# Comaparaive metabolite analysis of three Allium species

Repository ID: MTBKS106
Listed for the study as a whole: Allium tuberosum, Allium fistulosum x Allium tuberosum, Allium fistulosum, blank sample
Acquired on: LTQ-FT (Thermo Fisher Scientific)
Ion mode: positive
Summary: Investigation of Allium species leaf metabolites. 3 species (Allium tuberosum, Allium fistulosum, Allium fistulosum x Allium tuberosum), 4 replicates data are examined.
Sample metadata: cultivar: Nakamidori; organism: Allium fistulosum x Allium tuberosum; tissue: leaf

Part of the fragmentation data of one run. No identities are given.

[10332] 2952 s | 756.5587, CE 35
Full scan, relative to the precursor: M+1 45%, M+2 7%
MAJOR, > 20 % | 738.8201	738.1658	644.4105	573.3954	502.6508	500.2869	496.3381	478.3564
MINOR, ≤ 20 % | 612.4535	541.1508

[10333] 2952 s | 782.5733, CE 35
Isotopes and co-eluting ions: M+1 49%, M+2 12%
MAJOR, > 20 % | 520.3625	502.4188
MINOR, ≤ 20 % | 723.5071	611.3936	609.9169	607.4171	569.3275	521.2360	473.0670	441.4659

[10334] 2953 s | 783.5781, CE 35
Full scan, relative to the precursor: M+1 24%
MAJOR, > 20 % | 520.4347	502.4647
MINOR, ≤ 20 % | 759.3455	722.7316	667.0472	574.9556	556.4757	521.3762	503.3750	500.3939

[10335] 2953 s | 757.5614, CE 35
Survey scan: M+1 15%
MAJOR, > 20 % | 500.3245	496.2896	478.2620
MINOR, ≤ 20 % | 713.5497	594.3185	573.6112	503.3885	501.5003	479.2965	399.3698

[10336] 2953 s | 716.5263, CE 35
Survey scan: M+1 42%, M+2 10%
MAJOR, > 20 % | 575.4188
MINOR, ≤ 20 % | 429.0796

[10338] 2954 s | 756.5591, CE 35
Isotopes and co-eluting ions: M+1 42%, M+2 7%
MAJOR, > 20 % | 738.7028	734.9348	734.1274	699.5112	628.3118	524.4460	500.3140	496.3784	478.3646
MINOR, ≤ 20 % | 615.6027

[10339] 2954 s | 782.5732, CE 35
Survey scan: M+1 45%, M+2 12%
MAJOR, > 20 % | 520.3180	502.3315	404.2681
MINOR, ≤ 20 % | 760.1147	737.8694	703.4094	599.2750	578.8035	344.1696	284.1133

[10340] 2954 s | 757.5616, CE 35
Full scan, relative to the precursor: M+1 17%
MAJOR, > 20 % | 501.3640	500.4453	497.1794	496.2565	478.3170
MINOR, ≤ 20 % | 738.5895	616.2661	573.2301	518.3220	479.4680

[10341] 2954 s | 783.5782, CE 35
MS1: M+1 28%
MAJOR, > 20 % | 520.4415	503.4540	502.3428
MINOR, ≤ 20 % | 724.2615	642.6972	641.5294	602.2341	521.7446	500.6603	309.7673

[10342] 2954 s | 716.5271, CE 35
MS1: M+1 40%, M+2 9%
MAJOR, > 20 % | 575.4269
MINOR, ≤ 20 % | 444.9559	429.0455

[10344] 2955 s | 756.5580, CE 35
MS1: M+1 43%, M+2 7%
MAJOR, > 20 % | 734.8356	502.5668	500.3893	496.3487	478.4708
MINOR, ≤ 20 % | 738.2595	733.6568	614.4341	456.3700	297.1861

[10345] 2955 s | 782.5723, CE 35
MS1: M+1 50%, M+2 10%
MAJOR, > 20 % | 641.7486	525.1223	520.3085	502.4066
MINOR, ≤ 20 % | 764.8320	763.5443	722.0979	620.5971	485.9749	412.1235

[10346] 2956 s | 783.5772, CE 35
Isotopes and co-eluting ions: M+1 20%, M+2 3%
MAJOR, > 20 % | 520.3099	502.4212
MINOR, ≤ 20 % | 702.2020	655.3295	642.5899	577.6548	575.4816	553.6429	503.4337	414.9797

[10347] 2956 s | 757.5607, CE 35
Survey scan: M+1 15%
MAJOR, > 20 % | 628.4094	553.1827	548.3007	501.5015	500.1622	496.4288	479.4355	478.4634
MINOR, ≤ 20 % | 398.3981	335.2379

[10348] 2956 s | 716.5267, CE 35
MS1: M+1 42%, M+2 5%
MAJOR, > 20 % | 575.4399
MINOR, ≤ 20 % | 429.0473

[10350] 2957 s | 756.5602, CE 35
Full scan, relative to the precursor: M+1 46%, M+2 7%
MAJOR, > 20 % | 575.6437	500.3242	496.4077	478.5574
MINOR, ≤ 20 % | 733.3901	725.4041	663.3177	657.0388	606.0623	456.2189

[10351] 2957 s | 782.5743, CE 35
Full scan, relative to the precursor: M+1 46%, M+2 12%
MAJOR, > 20 % | 722.5119	642.4633	598.5388	520.2758	503.3559	502.4014	500.8689	456.4438	423.2197	298.0981

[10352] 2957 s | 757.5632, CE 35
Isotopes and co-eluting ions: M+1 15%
MAJOR, > 20 % | 500.4067	496.3361	478.4335
MINOR, ≤ 20 % | 748.4306	707.6100	689.3622	607.0771	573.4567	497.3546	490.4339

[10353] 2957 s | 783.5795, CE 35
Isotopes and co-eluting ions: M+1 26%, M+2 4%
MAJOR, > 20 % | 520.3216	502.3058	478.3923
MINOR, ≤ 20 % | 764.0154	725.3638	642.5560	599.3516	540.6443	503.4390	367.3241

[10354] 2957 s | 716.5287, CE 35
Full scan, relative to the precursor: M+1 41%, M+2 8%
MAJOR, > 20 % | 575.4558
MINOR, ≤ 20 % | 429.0258

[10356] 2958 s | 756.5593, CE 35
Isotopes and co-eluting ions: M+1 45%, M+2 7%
MAJOR, > 20 % | 738.5478	737.4921	663.2560	627.2945	615.4651	541.1381	518.4531	500.3952	496.3522	478.2922

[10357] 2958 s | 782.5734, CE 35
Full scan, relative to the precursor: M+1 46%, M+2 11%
MAJOR, > 20 % | 746.7980	641.5516	587.3512	520.1650	502.4506	423.2458	385.7007
MINOR, ≤ 20 % | 722.6328	513.3851	374.0826

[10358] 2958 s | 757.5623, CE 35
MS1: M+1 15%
MAJOR, > 20 % | 500.3830	497.4747	496.4219	479.4098	478.3126
MINOR, ≤ 20 % | 615.4748	573.4516	557.1744	501.3203	445.7365

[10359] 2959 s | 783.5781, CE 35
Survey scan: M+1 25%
MAJOR, > 20 % | 520.5207	503.2305	502.3495
MINOR, ≤ 20 % | 765.9826	725.3616	723.9490	671.1614	643.5259	599.7925	521.4507

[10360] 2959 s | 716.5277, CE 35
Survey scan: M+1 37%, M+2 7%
MAJOR, > 20 % | 575.4399
MINOR, ≤ 20 % | 444.7898	429.1109

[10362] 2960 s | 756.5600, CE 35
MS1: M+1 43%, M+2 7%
MAJOR, > 20 % | 738.5923	712.6516	500.3353	496.3615	478.4568
MINOR, ≤ 20 % | 719.2278	696.3001	627.3593	600.6140	575.6899

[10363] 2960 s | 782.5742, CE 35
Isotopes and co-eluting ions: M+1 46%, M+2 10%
MAJOR, > 20 % | 520.6589	502.4316	438.7316
MINOR, ≤ 20 % | 763.5626	711.3482	599.6034	581.1921	553.6369	519.9669	338.3333

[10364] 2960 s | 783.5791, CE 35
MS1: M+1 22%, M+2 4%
MAJOR, > 20 % | 520.4443	502.3278
MINOR, ≤ 20 % | 765.4632	725.5557	722.4625	694.6138	527.5227	521.4149	503.4952	500.2098

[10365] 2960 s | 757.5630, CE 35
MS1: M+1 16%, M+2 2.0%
MAJOR, > 20 % | 615.8510	501.3176	500.3447	497.4583	496.3447	478.2696
MINOR, ≤ 20 % | 616.9536	606.1597	597.5650	479.3895

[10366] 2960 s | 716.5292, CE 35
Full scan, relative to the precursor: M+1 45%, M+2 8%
MAJOR, > 20 % | 575.4340
MINOR, ≤ 20 % | 444.9099

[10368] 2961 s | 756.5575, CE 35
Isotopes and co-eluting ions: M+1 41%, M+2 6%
MAJOR, > 20 % | 500.3776	496.3099	478.3049
MINOR, ≤ 20 % | 738.3672	734.2300	712.5939	711.1953	697.2297	614.6339	573.2938

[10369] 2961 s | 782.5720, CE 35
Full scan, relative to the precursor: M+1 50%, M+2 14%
MAJOR, > 20 % | 553.3300	520.3603	502.4413
MINOR, ≤ 20 % | 763.8546	703.4823	641.5549	599.2130	420.8971	331.0637	269.2001

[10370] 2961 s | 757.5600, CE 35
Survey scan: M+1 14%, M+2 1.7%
MAJOR, > 20 % | 501.4930	500.4027	497.2463	496.3925	478.3474
MINOR, ≤ 20 % | 739.3857	698.5941	659.8332	574.6066	479.4937

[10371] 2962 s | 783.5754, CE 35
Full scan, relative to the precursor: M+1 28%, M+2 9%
MAJOR, > 20 % | 630.4405	599.7432	520.3497	502.3405
MINOR, ≤ 20 % | 723.4490	591.8968	510.5725	503.2463	478.2226	443.5206

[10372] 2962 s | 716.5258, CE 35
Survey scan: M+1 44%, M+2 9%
MAJOR, > 20 % | 575.4501
MINOR, ≤ 20 % | 444.9322	429.0846	355.1663

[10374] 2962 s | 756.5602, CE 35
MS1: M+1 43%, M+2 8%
MAJOR, > 20 % | 615.4671	573.6691	500.4760	496.4622	478.4266
MINOR, ≤ 20 % | 734.3988	711.6497	588.8565	531.2236	335.3848

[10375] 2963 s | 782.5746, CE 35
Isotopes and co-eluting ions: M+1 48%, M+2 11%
MAJOR, > 20 % | 759.5657	520.3109	502.3287
MINOR, ≤ 20 % | 754.4731	707.9783	625.4195	553.2663	443.2970	436.1699	408.1801

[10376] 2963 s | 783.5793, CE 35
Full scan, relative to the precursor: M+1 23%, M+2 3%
MAJOR, > 20 % | 520.4040	502.2744
MINOR, ≤ 20 % | 769.2266	737.2509	641.7092	630.8963	599.5577	503.3555	443.3748	331.3651

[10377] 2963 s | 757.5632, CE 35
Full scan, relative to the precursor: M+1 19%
MAJOR, > 20 % | 739.7805	616.5953	518.3195	501.2665	500.3302	496.5115	478.5023
MINOR, ≤ 20 % | 738.8425	670.9156	621.3102

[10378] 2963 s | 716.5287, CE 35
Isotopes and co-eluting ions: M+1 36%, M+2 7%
MAJOR, > 20 % | 575.4640
MINOR, ≤ 20 % | 445.0867	429.0450	371.0389

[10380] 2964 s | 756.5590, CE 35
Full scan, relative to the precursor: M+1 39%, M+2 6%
MAJOR, > 20 % | 729.1065	698.4639	615.4258	605.8467	560.5857	518.1001	500.5293	478.4661	455.2098	405.1724

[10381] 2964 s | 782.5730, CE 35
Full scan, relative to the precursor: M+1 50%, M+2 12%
MAJOR, > 20 % | 749.5527	746.3264	722.1207	599.5276	520.3799	502.4392
MINOR, ≤ 20 % | 763.7701	706.9590	651.5528	308.2276

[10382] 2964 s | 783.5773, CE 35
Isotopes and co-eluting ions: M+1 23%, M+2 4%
MAJOR, > 20 % | 575.3647	521.4451	520.3588	503.4582	502.3473
MINOR, ≤ 20 % | 764.8669	724.2239	600.6797	599.5526	478.4243

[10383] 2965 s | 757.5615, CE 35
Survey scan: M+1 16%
MAJOR, > 20 % | 739.4325	711.2679	645.5031	573.5682	518.2026	500.4218	496.4338	479.2993	478.3566	451.1981

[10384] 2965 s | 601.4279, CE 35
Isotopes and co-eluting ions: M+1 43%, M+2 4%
MAJOR, > 20 % | 583.2637	509.4271	491.3251	221.1420
MINOR, ≤ 20 % | 565.4924	508.4820	415.2661	393.2923	301.2643	209.2131

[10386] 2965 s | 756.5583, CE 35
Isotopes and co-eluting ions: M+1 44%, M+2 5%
MAJOR, > 20 % | 737.0405	733.9426	712.4993	709.3618	636.6508	615.2679	614.4282	500.1789	496.3173	478.3324

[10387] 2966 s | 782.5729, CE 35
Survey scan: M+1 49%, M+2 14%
MAJOR, > 20 % | 520.3788	502.3056
MINOR, ≤ 20 % | 765.0873	756.3220	722.8271	720.6694	521.2514	500.2416	368.3451	267.0551

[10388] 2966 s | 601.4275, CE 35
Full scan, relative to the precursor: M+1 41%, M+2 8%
MAJOR, > 20 % | 583.2961	509.2845	491.4127	221.1263
MINOR, ≤ 20 % | 565.5092	508.4409	415.2866	393.1332	301.2829	209.2217

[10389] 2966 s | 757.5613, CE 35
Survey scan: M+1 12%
MAJOR, > 20 % | 698.4608	500.3785	497.3956	496.2689	478.3691
MINOR, ≤ 20 % | 617.1075	615.5566	606.4135	501.2740	479.6781

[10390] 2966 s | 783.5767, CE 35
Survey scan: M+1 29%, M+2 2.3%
MAJOR, > 20 % | 583.5056	520.2119	502.3405
MINOR, ≤ 20 % | 614.9296	604.4006	562.3690	508.0558	504.6813	503.4424	478.2050

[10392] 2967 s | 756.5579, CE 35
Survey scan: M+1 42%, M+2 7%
MAJOR, > 20 % | 711.8242	606.1047	594.4111	500.2666	496.4982
MINOR, ≤ 20 % | 628.8862	615.1583	609.5048	575.2532	542.4186

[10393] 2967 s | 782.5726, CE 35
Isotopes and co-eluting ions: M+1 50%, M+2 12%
MAJOR, > 20 % | 765.3406	641.2329	599.6780	598.7978	553.2309	520.3909	502.2883	444.3322
MINOR, ≤ 20 % | 438.0428	345.9315

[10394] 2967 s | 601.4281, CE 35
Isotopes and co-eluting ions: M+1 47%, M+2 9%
MAJOR, > 20 % | 583.2752	509.2978	491.2809	221.0953
MINOR, ≤ 20 % | 565.4206	415.1942	393.4261	375.2901	301.2811	287.2744

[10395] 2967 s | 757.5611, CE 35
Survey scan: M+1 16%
MAJOR, > 20 % | 739.2852	556.7851	500.3251	497.3965	496.3435	478.4678
MINOR, ≤ 20 % | 665.3555	607.3455	518.6239	455.4963

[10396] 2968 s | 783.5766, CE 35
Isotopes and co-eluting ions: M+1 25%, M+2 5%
MAJOR, > 20 % | 521.6407	520.2091	503.2413	502.3824
MINOR, ≤ 20 % | 765.5646	641.3351	599.3276	575.8101	559.1796	500.5469

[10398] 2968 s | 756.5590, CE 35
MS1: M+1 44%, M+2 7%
MAJOR, > 20 % | 738.5388	606.4412	500.2902	478.4291	455.4120
MINOR, ≤ 20 % | 733.8820	615.4745	614.8376	501.2462	468.5046

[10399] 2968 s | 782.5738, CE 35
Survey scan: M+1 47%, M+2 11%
MAJOR, > 20 % | 764.4759	640.5829	599.5947	520.3043	502.2400
MINOR, ≤ 20 % | 724.6029	589.3546	522.5273	462.2646	456.4543

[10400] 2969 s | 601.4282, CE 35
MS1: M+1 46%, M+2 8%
MAJOR, > 20 % | 583.2999	509.3488	491.4310	221.1464
MINOR, ≤ 20 % | 565.5807	508.7070	393.2532	301.2095	287.2788	209.1118

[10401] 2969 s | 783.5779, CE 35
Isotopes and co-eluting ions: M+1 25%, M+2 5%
MAJOR, > 20 % | 521.3023	520.1723	503.4195	502.4727
MINOR, ≤ 20 % | 766.4500	740.9681	726.4219	500.4216	478.2660	402.7869

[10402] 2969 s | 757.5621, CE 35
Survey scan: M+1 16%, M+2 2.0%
MAJOR, > 20 % | 739.3597	583.7105	501.3717	497.6893	496.3544	478.4116
MINOR, ≤ 20 % | 675.8783	502.3477	500.1583	441.0952

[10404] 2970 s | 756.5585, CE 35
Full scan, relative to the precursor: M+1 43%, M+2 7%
MAJOR, > 20 % | 738.3356	613.2737	575.8024	500.3798	496.3455	478.5858	418.2975
MINOR, ≤ 20 % | 711.4199	573.7874	499.3898

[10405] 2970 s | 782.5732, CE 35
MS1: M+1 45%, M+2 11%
MAJOR, > 20 % | 764.6945	708.0751	520.3134	502.3664	500.1968
MINOR, ≤ 20 % | 722.4742	620.9595	599.5169	575.7305	525.4575

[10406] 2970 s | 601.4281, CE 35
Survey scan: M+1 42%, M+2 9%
MAJOR, > 20 % | 583.4147	582.8015	509.3644	491.3665	221.1602
MINOR, ≤ 20 % | 565.2930	415.2740	393.3890	301.2358	287.3063

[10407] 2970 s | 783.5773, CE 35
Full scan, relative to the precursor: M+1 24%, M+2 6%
MAJOR, > 20 % | 520.4055	502.3756
MINOR, ≤ 20 % | 767.9741	764.5710	698.2542	636.3632	521.3141	514.6012	503.2334	339.1401

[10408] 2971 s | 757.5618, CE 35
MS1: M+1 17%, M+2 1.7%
MAJOR, > 20 % | 501.2787	500.4331	497.4265	496.3989	478.4106
MINOR, ≤ 20 % | 739.2899	713.0922	628.6985	616.2299	415.2865

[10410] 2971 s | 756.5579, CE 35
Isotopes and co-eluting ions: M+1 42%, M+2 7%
MAJOR, > 20 % | 738.6098	529.1242	518.3068	500.3286	496.4839	478.2075
MINOR, ≤ 20 % | 737.2631	734.1674	573.1643	370.4362

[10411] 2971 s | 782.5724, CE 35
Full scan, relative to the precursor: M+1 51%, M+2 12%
MAJOR, > 20 % | 520.3580	502.4274
MINOR, ≤ 20 % | 765.2236	764.4962	763.8746	761.3725	755.9791	754.3436	723.4874	641.5527

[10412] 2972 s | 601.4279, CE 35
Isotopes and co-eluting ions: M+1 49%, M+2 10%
MAJOR, > 20 % | 583.4318	582.7882	509.3571	491.3382	221.1844
MINOR, ≤ 20 % | 565.3909	508.2358	393.2855	301.2740	286.3328

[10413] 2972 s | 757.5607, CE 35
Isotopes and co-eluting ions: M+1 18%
MAJOR, > 20 % | 500.3642	496.2956
MINOR, ≤ 20 % | 731.9583	723.2184	615.4942	575.1523	501.1121	497.3375	479.2250	478.5278

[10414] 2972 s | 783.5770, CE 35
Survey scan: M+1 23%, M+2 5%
MAJOR, > 20 % | 520.3074	503.3666	502.3751
MINOR, ≤ 20 % | 764.6140	750.2362	641.3270	521.3703	500.4306	484.7809	407.8844

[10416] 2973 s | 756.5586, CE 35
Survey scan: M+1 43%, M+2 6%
MAJOR, > 20 % | 738.0424	615.2602	605.6108	500.1929	496.3488	478.4636
MINOR, ≤ 20 % | 738.7450	732.3721	644.8251	555.9476

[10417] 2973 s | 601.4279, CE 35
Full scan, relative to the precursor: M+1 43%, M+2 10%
MAJOR, > 20 % | 583.3956	509.3874	491.3804	221.2301
MINOR, ≤ 20 % | 582.6786	565.3412	393.2598	375.3775	301.2784	209.2109

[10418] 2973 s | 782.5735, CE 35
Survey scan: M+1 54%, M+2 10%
MAJOR, > 20 % | 520.3895	502.2775	483.4305
MINOR, ≤ 20 % | 599.4175	529.4813	445.9875	443.5001	413.2432	393.1719	319.3199

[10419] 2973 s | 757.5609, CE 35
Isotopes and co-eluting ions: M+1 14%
MAJOR, > 20 % | 500.3235	496.3221	478.3999
MINOR, ≤ 20 % | 740.3043	575.9570	573.5989	518.6330	501.4104	497.2801	299.6998

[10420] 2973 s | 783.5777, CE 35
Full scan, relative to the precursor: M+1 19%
MAJOR, > 20 % | 520.2979	502.3438	500.3081
MINOR, ≤ 20 % | 725.3151	685.2454	642.2886	522.1389	504.3795	503.3948	443.2020

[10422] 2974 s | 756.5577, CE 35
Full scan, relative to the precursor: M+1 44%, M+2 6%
MAJOR, > 20 % | 738.2785	686.8566	606.8406	573.2108	555.0345	502.1121	500.2574	496.4282	478.4365	398.0161

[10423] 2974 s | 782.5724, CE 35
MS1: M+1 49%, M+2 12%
MAJOR, > 20 % | 732.7625	722.1639	641.3215	598.4368	544.4133	520.3088	502.1890
MINOR, ≤ 20 % | 571.7557	558.9547	556.4315

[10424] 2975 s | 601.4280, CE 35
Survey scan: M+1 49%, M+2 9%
MAJOR, > 20 % | 583.3947	509.3719	491.3630	221.1710
MINOR, ≤ 20 % | 582.7349	565.3636	393.2433	301.2071	209.1883	203.2236

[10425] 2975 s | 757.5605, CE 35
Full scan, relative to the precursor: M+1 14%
MAJOR, > 20 % | 746.6163	712.3450	501.3436	500.4006	497.3040	496.3453
MINOR, ≤ 20 % | 741.5255	725.3724	615.3688	478.6949

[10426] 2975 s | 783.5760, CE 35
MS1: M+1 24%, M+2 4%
MAJOR, > 20 % | 520.2357	503.4816	502.2711	500.4741
MINOR, ≤ 20 % | 767.6344	750.4118	722.7514	642.4207	521.1830	446.0861

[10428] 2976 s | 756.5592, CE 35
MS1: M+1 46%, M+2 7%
MAJOR, > 20 % | 734.5051	696.0240	573.9148	554.7757	504.2991	500.4901	499.0028	478.3783	455.3864	240.8008

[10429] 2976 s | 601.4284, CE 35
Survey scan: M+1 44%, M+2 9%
MAJOR, > 20 % | 583.3107	509.2559	491.3917	221.1189
MINOR, ≤ 20 % | 565.4175	393.2984	375.1194	301.3129	287.1641	209.2558

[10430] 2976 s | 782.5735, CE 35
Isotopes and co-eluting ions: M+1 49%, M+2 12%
MAJOR, > 20 % | 641.6729	598.9747	502.4161
MINOR, ≤ 20 % | 765.0959	731.7691	661.2014	652.9848	624.2276	610.4229	520.2815

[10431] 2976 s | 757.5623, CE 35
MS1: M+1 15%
MAJOR, > 20 % | 500.3531	497.3581	496.4326	479.4399	478.2488
MINOR, ≤ 20 % | 712.6769	615.5300	607.3745	573.7260	501.4316

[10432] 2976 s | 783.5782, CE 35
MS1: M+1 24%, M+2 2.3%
MAJOR, > 20 % | 521.5651	520.3702	502.3801
MINOR, ≤ 20 % | 705.0191	698.3738	599.3537	545.1851	544.5353	503.4478	446.1155

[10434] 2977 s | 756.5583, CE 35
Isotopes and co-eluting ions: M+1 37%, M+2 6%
MAJOR, > 20 % | 575.5173	556.0157	554.9415	500.1166	496.2810	478.3387
MINOR, ≤ 20 % | 738.6686	711.5237	644.3174	331.8142

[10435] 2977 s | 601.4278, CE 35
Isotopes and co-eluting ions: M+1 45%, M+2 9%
MAJOR, > 20 % | 583.4934	509.3760	491.4088	221.0770
MINOR, ≤ 20 % | 582.6262	565.7335	565.0956	393.2366	301.2233	287.2756

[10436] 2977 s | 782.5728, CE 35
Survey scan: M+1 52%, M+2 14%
MAJOR, > 20 % | 676.9299	620.7501	599.3270	598.2816	556.6257	553.6778	520.5589	502.5641	501.9025
MINOR, ≤ 20 % | 512.6960

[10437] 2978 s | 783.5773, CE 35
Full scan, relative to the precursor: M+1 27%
MAJOR, > 20 % | 520.5134	502.3970
MINOR, ≤ 20 % | 759.3143	748.1391	723.6760	600.4094	521.4391	517.1227	446.0987	336.3192

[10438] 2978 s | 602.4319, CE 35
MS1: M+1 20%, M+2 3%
MAJOR, > 20 % | 584.3325	583.3497	509.3449	491.3550	221.1026
MINOR, ≤ 20 % | 565.2411	510.3876	393.2686	301.3227	287.2430

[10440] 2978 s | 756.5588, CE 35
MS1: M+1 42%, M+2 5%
MAJOR, > 20 % | 606.8481	593.7960	556.3690	501.8857	500.4164	496.3352	478.1191	462.2026	310.2766
MINOR, ≤ 20 % | 573.5093

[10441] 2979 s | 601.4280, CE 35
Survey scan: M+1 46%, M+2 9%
MAJOR, > 20 % | 583.5405	582.8733	509.3148	491.3519	221.1857
MINOR, ≤ 20 % | 565.5334	393.2750	375.0923	301.2769	287.3292

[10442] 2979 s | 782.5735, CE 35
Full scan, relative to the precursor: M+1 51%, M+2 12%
MAJOR, > 20 % | 520.4140	502.3938
MINOR, ≤ 20 % | 747.8030	696.7603	685.5181	668.8908	641.3142	623.5501	598.4925	567.3586

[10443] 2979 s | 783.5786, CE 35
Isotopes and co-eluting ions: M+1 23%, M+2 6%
MAJOR, > 20 % | 520.4254	502.3931
MINOR, ≤ 20 % | 740.5892	724.3129	637.5649	599.4821	535.4267	521.2789	503.4221	500.3714

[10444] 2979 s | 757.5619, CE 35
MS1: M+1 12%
MAJOR, > 20 % | 699.6928	501.5696	500.3577	497.5673	496.3416	479.4594	478.3666
MINOR, ≤ 20 % | 616.5881	545.7266	518.3367

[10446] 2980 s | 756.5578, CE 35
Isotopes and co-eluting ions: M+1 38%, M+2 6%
MAJOR, > 20 % | 593.6749	500.4008	496.3378	478.3751
MINOR, ≤ 20 % | 724.3223	608.6879	575.5815	573.5710	497.2330	458.0502

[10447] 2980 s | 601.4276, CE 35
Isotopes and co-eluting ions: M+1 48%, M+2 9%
MAJOR, > 20 % | 583.2776	509.5230	491.3258	221.1249
MINOR, ≤ 20 % | 565.4398	508.8713	393.2748	375.3210	301.3005	209.2319

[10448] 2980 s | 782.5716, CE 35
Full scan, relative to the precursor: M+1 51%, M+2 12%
MAJOR, > 20 % | 770.4252	764.2702	520.3378	502.4072
MINOR, ≤ 20 % | 735.4178	711.3900	689.5740	536.5219	501.6138	443.2875

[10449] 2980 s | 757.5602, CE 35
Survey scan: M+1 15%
MAJOR, > 20 % | 574.0108	501.3032	500.3876	496.3701	479.5358	478.2656
MINOR, ≤ 20 % | 573.0806	497.2341	444.3098	427.3292

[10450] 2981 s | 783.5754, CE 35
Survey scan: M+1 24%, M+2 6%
MAJOR, > 20 % | 708.3642	520.3968	518.6176	503.2821	502.4487	500.3017	497.3936	359.4136
MINOR, ≤ 20 % | 643.0936	403.4052

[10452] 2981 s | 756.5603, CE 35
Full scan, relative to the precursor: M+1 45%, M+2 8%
MAJOR, > 20 % | 737.5347	614.4469	559.1407	518.2371	500.3266	496.2241
MINOR, ≤ 20 % | 675.1824	615.3430	583.8910	478.5455

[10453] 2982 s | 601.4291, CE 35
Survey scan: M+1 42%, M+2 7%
MAJOR, > 20 % | 583.4290	582.7104	509.3797	491.4067	221.2462
MINOR, ≤ 20 % | 565.4487	393.1629	375.3926	301.2291	287.2491

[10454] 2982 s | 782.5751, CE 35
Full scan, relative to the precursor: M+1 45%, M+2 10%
MAJOR, > 20 % | 763.3876	520.3467	502.4671	425.6592
MINOR, ≤ 20 % | 723.3234	530.2773	514.7756	500.5111	491.4289	226.8980

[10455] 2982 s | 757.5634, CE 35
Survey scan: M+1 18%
MAJOR, > 20 % | 607.3768	500.4839	496.3660	479.5486	478.3435
MINOR, ≤ 20 % | 739.3647	531.5962	524.6534	518.2252	501.5754

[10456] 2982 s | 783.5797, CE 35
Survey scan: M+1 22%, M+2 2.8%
MAJOR, > 20 % | 765.3194	521.8663	520.3039	503.4741	502.3539
MINOR, ≤ 20 % | 761.9477	631.4511	500.4396	446.4175	435.1092

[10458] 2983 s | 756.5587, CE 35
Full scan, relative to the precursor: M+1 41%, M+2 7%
MAJOR, > 20 % | 711.4728	656.4980	573.5016	557.4799	500.4658	496.5447
MINOR, ≤ 20 % | 712.5995	709.9075	607.3298	478.3580

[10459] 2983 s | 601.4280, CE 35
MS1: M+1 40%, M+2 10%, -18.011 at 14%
MAJOR, > 20 % | 583.2884	509.3757	491.3343	221.1115
MINOR, ≤ 20 % | 565.3356	393.2842	375.3710	301.2639	287.2362	247.2576

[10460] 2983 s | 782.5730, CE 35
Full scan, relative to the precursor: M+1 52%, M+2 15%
MAJOR, > 20 % | 735.8409	722.3288	554.2448	520.3036	502.3705
MINOR, ≤ 20 % | 763.9695	733.0602	602.6969	377.2523	373.0508

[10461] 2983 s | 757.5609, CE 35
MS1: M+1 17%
MAJOR, > 20 % | 518.1522	500.2443	497.1699	496.3207	478.3926
MINOR, ≤ 20 % | 739.5190	718.6317	574.0010	573.0732	279.2816

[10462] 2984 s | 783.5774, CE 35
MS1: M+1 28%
MAJOR, > 20 % | 765.7482	520.3289	502.3224
MINOR, ≤ 20 % | 760.4905	642.6144	630.8741	611.7689	521.5431	503.3268	443.3370

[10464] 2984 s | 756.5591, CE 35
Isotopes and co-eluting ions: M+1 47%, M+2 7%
MAJOR, > 20 % | 738.2498	627.6948	573.4782	553.1454	500.4945	496.5109	488.2758	478.5867	476.3315
MINOR, ≤ 20 % | 555.9100

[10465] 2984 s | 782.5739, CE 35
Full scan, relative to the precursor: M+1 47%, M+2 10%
MAJOR, > 20 % | 765.3752	750.3649	735.8535	520.8397	520.0502	502.2529
MINOR, ≤ 20 % | 671.5032	478.1498	431.0854	315.3552

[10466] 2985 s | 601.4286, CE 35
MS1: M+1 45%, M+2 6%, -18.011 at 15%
MAJOR, > 20 % | 583.2665	509.3279	491.3198	221.1862
MINOR, ≤ 20 % | 565.4668	508.1859	393.3412	301.2006	209.0255	203.1702

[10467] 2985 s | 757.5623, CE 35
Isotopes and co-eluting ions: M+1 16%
MAJOR, > 20 % | 500.4669	496.3411	478.3397
MINOR, ≤ 20 % | 738.4632	594.4132	591.4299	574.4681	573.4232	479.5447	333.2999

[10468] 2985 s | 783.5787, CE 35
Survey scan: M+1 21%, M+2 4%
MAJOR, > 20 % | 617.0627	520.3231	503.3775	502.4370
MINOR, ≤ 20 % | 764.5383	754.8790	722.6436	655.4748	641.6728	521.3152

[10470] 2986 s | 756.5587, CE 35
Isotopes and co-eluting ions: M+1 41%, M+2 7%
MAJOR, > 20 % | 723.5958	500.3937	496.3229	478.3984
MINOR, ≤ 20 % | 740.2573	713.2094	711.5140	615.5470	607.8813	573.3876

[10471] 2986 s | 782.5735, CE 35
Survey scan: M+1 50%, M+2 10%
MAJOR, > 20 % | 760.5749	757.1937	723.4759	722.5515	544.9565	541.1711	526.0287	520.2198	502.5213	500.9680

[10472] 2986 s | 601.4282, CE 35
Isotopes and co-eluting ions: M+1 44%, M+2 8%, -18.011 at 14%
MAJOR, > 20 % | 583.5164	582.8868	509.3296	491.4230	393.3456	221.1110
MINOR, ≤ 20 % | 565.4553	435.2012	419.2387	301.2184
